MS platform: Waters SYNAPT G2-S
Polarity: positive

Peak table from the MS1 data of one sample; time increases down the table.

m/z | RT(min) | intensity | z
234.1873 | 17.26 | 7.5e2 | -
264.1952 | 17.26 | 7.1e2 | -
665.4584 | 17.34 | 8.7e2 | -
640.5839 | 17.34 | 8.4e2 | -
468.3864 | 17.34 | 8.0e2 | -
158.1539 | 17.34 | 7.5e2 | -
684.2001 | 17.40 | 5.5e4 | 1
759.2196 | 17.40 | 4.6e4 | -
760.2176 | 17.40 | 3.7e4 | 1
537.1639 | 17.40 | 3.4e3 | -
764.2147 | 17.40 | 1.3e3 | -
234.1852 | 17.40 | 1.0e3 | -
750.5215 | 17.48 | 1.4e3 | -
206.1175 | 17.48 | 1.2e3 | -
556.4422 | 17.48 | 1.0e3 | -
495.2632 | 17.48 | 9.0e2 | -
763.1996 | 17.48 | 7.9e2 | -
843.6634 | 17.48 | 7.8e2 | -
815.6442 | 17.54 | 8.6e2 | -
600.4623 | 17.54 | 8.4e2 | -
228.1023 | 17.54 | 8.2e2 | -
779.1458 | 17.54 | 8.1e2 | -
538.1613 | 17.62 | 2.5e3 | 1
608.3848 | 17.62 | 1.1e3 | -
512.4136 | 17.62 | 9.4e2 | -
237.1597 | 17.68 | 1.1e3 | -
644.4930 | 17.68 | 8.6e2 | -
327.0773 | 17.68 | 8.4e2 | -
309.1865 | 17.68 | 7.8e2 | -
133.0860 | 17.74 | 1.9e3 | -
269.2663 | 17.74 | 9.4e2 | -
227.2003 | 17.74 | 9.3e2 | -
487.5077 | 17.74 | 8.9e2 | -
181.1334 | 17.74 | 7.7e2 | -
688.1973 | 17.82 | 5.7e3 | -
237.1959 | 17.82 | 1.8e3 | -
325.2101 | 17.82 | 9.2e2 | -
307.2008 | 17.88 | 1.2e3 | -
556.4384 | 17.88 | 9.0e2 | -
238.1799 | 17.88 | 8.3e2 | -
228.1012 | 17.96 | 9.9e2 | -
822.7415 | 17.96 | 7.2e2 | -
399.3581 | 18.02 | 8.0e2 | -
308.1850 | 18.10 | 4.3e3 | 1
614.1785 | 18.10 | 2.1e3 | -
371.2263 | 18.10 | 1.9e3 | -
751.5230 | 18.10 | 8.4e2 | -
764.5295 | 18.10 | 7.8e2 | -
164.1069 | 18.10 | 7.3e2 | -
427.3882 | 18.16 | 1.0e3 | -
277.1902 | 18.16 | 9.5e2 | -
178.1227 | 18.16 | 8.8e2 | -
788.6018 | 18.16 | 8.6e2 | -
787.5926 | 18.16 | 7.7e2 | -
251.0464 | 18.22 | 9.1e2 | -
292.1901 | 18.22 | 8.9e2 | -
324.3255 | 18.30 | 2.6e3 | -
283.2624 | 18.30 | 1.2e3 | -
796.7366 | 18.30 | 1.0e3 | -
432.2789 | 18.36 | 1.1e3 | -
223.0638 | 18.36 | 1.0e3 | -
600.4663 | 18.36 | 1.0e3 | -
707.1241 | 18.36 | 8.5e2 | -
402.3565 | 18.44 | 1.1e3 | -
239.1485 | 18.50 | 9.2e2 | -
305.1555 | 18.50 | 8.0e2 | -
267.2063 | 18.50 | 7.9e2 | -
207.1854 | 18.50 | 7.7e2 | -
564.3583 | 18.50 | 7.5e2 | -
613.1803 | 18.58 | 4.5e3 | -
363.3088 | 18.58 | 1.1e3 | -
177.1122 | 18.70 | 1.5e3 | -
399.2496 | 18.70 | 1.4e3 | -
124.0871 | 18.70 | 1.3e3 | -
212.2009 | 18.70 | 8.0e2 | -
185.1649 | 18.70 | 7.6e2 | -
237.2325 | 18.78 | 1.4e3 | -
476.3051 | 18.78 | 1.1e3 | -
520.3294 | 18.78 | 1.1e3 | -
652.4105 | 18.78 | 8.4e2 | -
810.7464 | 18.78 | 8.3e2 | -
415.2530 | 18.84 | 1.3e3 | -
608.3849 | 18.84 | 1.1e3 | -
612.1803 | 18.92 | 1.1e4 | -
241.2354 | 18.92 | 1.5e3 | -
312.3617 | 18.92 | 9.7e2 | -
787.6051 | 18.92 | 9.1e2 | -
537.4843 | 18.92 | 8.6e2 | -
407.3353 | 18.92 | 8.4e2 | -
214.2528 | 18.98 | 1.9e3 | -
283.1743 | 18.98 | 1.4e3 | -
322.2121 | 18.98 | 1.4e3 | -
564.3550 | 18.98 | 8.6e2 | -
220.1694 | 18.98 | 7.2e2 | -
343.2953 | 19.06 | 1.7e3 | -
693.1746 | 19.06 | 1.0e3 | -
239.1483 | 19.06 | 9.1e2 | -
710.2041 | 19.12 | 1.0e3 | 1
788.6105 | 19.12 | 8.2e2 | -
184.1694 | 19.12 | 7.9e2 | -
170.1650 | 19.18 | 1.5e3 | -
311.2037 | 19.18 | 1.1e3 | -
792.6701 | 19.18 | 8.5e2 | -
323.1967 | 19.26 | 1.3e3 | -
822.7509 | 19.26 | 8.4e2 | -
523.5993 | 19.26 | 7.8e2 | -
371.3262 | 19.32 | 1.1e3 | -
781.1585 | 19.32 | 7.4e2 | -
320.2938 | 19.32 | 7.2e2 | -
837.2433 | 19.40 | 1.2e3 | -
556.4374 | 19.40 | 7.9e2 | -
184.1806 | 19.46 | 1.5e3 | -
786.6030 | 19.46 | 9.4e2 | -
644.4514 | 19.46 | 7.2e2 | -
516.5397 | 19.54 | 7.7e2 | -
261.1307 | 19.59 | 1.8e3 | -
309.2167 | 19.59 | 1.5e3 | -
459.2824 | 19.59 | 7.8e2 | -
250.1918 | 19.73 | 8.2e2 | -
792.6597 | 19.73 | 7.9e2 | -
652.4081 | 19.87 | 9.6e2 | -
399.3562 | 19.87 | 8.6e2 | -
753.2346 | 19.87 | 8.5e2 | -
318.7186 | 19.87 | 7.3e2 | -
439.1994 | 19.93 | 8.8e2 | -
347.1782 | 19.93 | 8.6e2 | -
723.5181 | 20.01 | 8.6e2 | -
468.5805 | 20.01 | 7.1e2 | -
431.0861 | 20.13 | 8.2e2 | -
689.2028 | 20.27 | 7.1e2 | -
210.1825 | 20.41 | 1.1e3 | -
781.1574 | 20.41 | 7.5e2 | -
470.5773 | 20.41 | 7.1e2 | -
252.1700 | 20.49 | 9.7e2 | -
792.6696 | 20.49 | 8.1e2 | -
483.1773 | 20.49 | 7.8e2 | -
129.1023 | 20.55 | 8.7e2 | -
452.6062 | 20.55 | 7.7e2 | -
410.1885 | 20.69 | 7.6e2 | -
489.3162 | 20.75 | 7.6e2 | -
349.3277 | 21.03 | 8.1e2 | -
788.6038 | 21.17 | 7.9e2 | -
664.4446 | 21.23 | 9.3e2 | -
533.3420 | 21.23 | 8.2e2 | -
266.1959 | 21.23 | 7.3e2 | -
836.2439 | 21.31 | 1.6e3 | -
723.5026 | 21.31 | 1.2e3 | -
831.6692 | 21.31 | 7.5e2 | -
750.5622 | 21.37 | 8.6e2 | -
432.2790 | 21.45 | 7.6e2 | -
611.3525 | 21.57 | 7.7e2 | -
252.1713 | 21.65 | 7.6e2 | -
665.4205 | 21.71 | 7.2e2 | -
259.2799 | 21.79 | 7.8e2 | -
761.3860 | 21.79 | 7.2e2 | -
787.6014 | 21.85 | 9.3e2 | -
603.5277 | 21.93 | 7.1e2 | -
585.2890 | 21.99 | 1.1e3 | -
465.3418 | 21.99 | 8.4e2 | -
457.2724 | 21.99 | 8.0e2 | -
701.4019 | 22.05 | 1.3e3 | -
829.6629 | 22.13 | 1.1e3 | -
318.2785 | 22.19 | 7.8e2 | -
605.3979 | 22.19 | 7.3e2 | -
210.1589 | 22.27 | 7.9e2 | -
837.2376 | 22.33 | 1.4e3 | -
708.1243 | 22.33 | 8.5e2 | -
829.6713 | 22.41 | 9.4e2 | -
788.6084 | 22.41 | 8.0e2 | -
748.5486 | 22.41 | 7.7e2 | -
437.3119 | 22.47 | 8.6e2 | -
401.2624 | 22.47 | 7.7e2 | -
486.5025 | 22.53 | 3.1e3 | -
844.6840 | 22.53 | 1.1e3 | -
835.5871 | 22.53 | 9.0e2 | -
665.4178 | 22.61 | 8.4e2 | -
271.1518 | 22.61 | 8.3e2 | -
790.6381 | 22.61 | 7.7e2 | -
815.6342 | 22.67 | 9.3e2 | -
782.1453 | 22.81 | 1.3e3 | -
846.6940 | 22.89 | 1.3e3 | -
816.6560 | 22.89 | 8.8e2 | -
693.4543 | 22.95 | 7.5e2 | -
193.1692 | 22.95 | 7.5e2 | -
551.5018 | 23.01 | 9.3e2 | -
473.3267 | 23.01 | 7.0e2 | -
665.4577 | 23.09 | 7.3e2 | -
367.1557 | 23.09 | 7.3e2 | -
801.6363 | 23.23 | 9.8e2 | -
816.6341 | 23.23 | 9.5e2 | -
813.5966 | 23.37 | 9.8e2 | -
789.6180 | 23.37 | 9.5e2 | -
783.1471 | 23.37 | 8.8e2 | -
661.4644 | 23.49 | 7.7e2 | -
512.4122 | 23.49 | 7.3e2 | -
814.6250 | 23.57 | 9.8e2 | -
561.3732 | 23.57 | 7.5e2 | -
836.2218 | 23.63 | 1.4e3 | -
395.1687 | 23.63 | 9.5e2 | -
349.1876 | 23.63 | 8.9e2 | -
803.6336 | 23.63 | 7.7e2 | -
845.6934 | 23.77 | 2.4e3 | -
842.6651 | 23.77 | 9.7e2 | -
376.9311 | 23.77 | 7.5e2 | -
775.6044 | 23.77 | 7.2e2 | -
839.6412 | 23.85 | 8.3e2 | -
803.6603 | 23.85 | 8.0e2 | -
382.2555 | 23.91 | 1.0e3 | -
761.3952 | 23.91 | 8.7e2 | -
621.3998 | 23.91 | 7.2e2 | -
437.3102 | 23.97 | 9.9e2 | -
811.5848 | 23.97 | 7.7e2 | -
388.3948 | 24.19 | 1.2e3 | -
522.5995 | 24.19 | 8.5e2 | -
830.6653 | 24.25 | 1.3e3 | -
349.1877 | 24.33 | 9.2e2 | -
837.5949 | 24.33 | 8.2e2 | -
673.3374 | 24.39 | 9.2e2 | -
816.6481 | 24.45 | 1.3e3 | -
708.1323 | 24.53 | 8.5e2 | -
